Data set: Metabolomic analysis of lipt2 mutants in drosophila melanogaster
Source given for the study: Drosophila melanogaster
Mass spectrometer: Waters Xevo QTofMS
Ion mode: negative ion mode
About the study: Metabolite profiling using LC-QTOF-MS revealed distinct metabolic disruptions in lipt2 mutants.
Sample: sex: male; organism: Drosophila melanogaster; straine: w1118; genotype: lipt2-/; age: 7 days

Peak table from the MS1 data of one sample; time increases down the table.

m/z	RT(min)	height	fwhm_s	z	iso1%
758.960	17.15	1.1e1	3	-	-
806.872	17.15	8.1e0	6	-	-
617.930	17.15	7.1e0	7	-	-
715.889	17.15	6.8e0	7	-	-
858.887	17.15	6.5e0	7	-	-
386.940	17.16	2.3e1	8	-	-
528.896	17.16	8.2e0	6	-	-
764.850	17.16	6.7e0	6	-	-
468.905	17.17	5.1e0	7	-	-
678.909	17.19	5.3e0	6	-	-
230.953	17.20	2.6e1	5	-	-
400.945	17.20	2.0e1	6	-	-
207.932	17.20	1.5e1	4	-	-
159.955	17.21	2.7e1	14	-	-
347.925	17.21	1.9e1	2	-	-
245.962	17.21	1.4e1	4	-	-
284.986	17.23	1.6e1	4	-	-
171.946	17.24	6.1e0	8	-	-
178.944	17.26	5.6e0	7	-	-
138.870	17.26	3.0e0	4	-	-
124.959	17.27	2.7e1	13	-	-
110.940	17.27	1.3e1	6	-	-
160.921	17.28	1.7e1	6	-	-
360.969	17.28	1.1e1	8	-	-
198.974	17.28	3.0e0	7	-	-
324.937	17.29	1.9e1	5	-	-
340.951	17.29	8.1e0	3	-	-
142.024	17.29	7.1e0	3	-	-
172.945	17.30	2.6e1	13	-	-
126.959	17.30	2.0e1	7	-	-
220.921	17.30	2.0e1	27	-	-
229.952	17.31	1.5e1	7	-	-
204.905	17.31	1.1e1	16	-	-
214.935	17.33	1.8e1	8	-	-
154.931	17.33	1.5e1	5	-	-
132.866	17.34	1.2e1	6	-	-
194.870	17.35	1.0e1	5	-	-
606.855	17.35	5.1e0	5	-	-
680.852	17.36	8.1e0	4	-	-
119.035	17.36	7.1e0	6	-	-
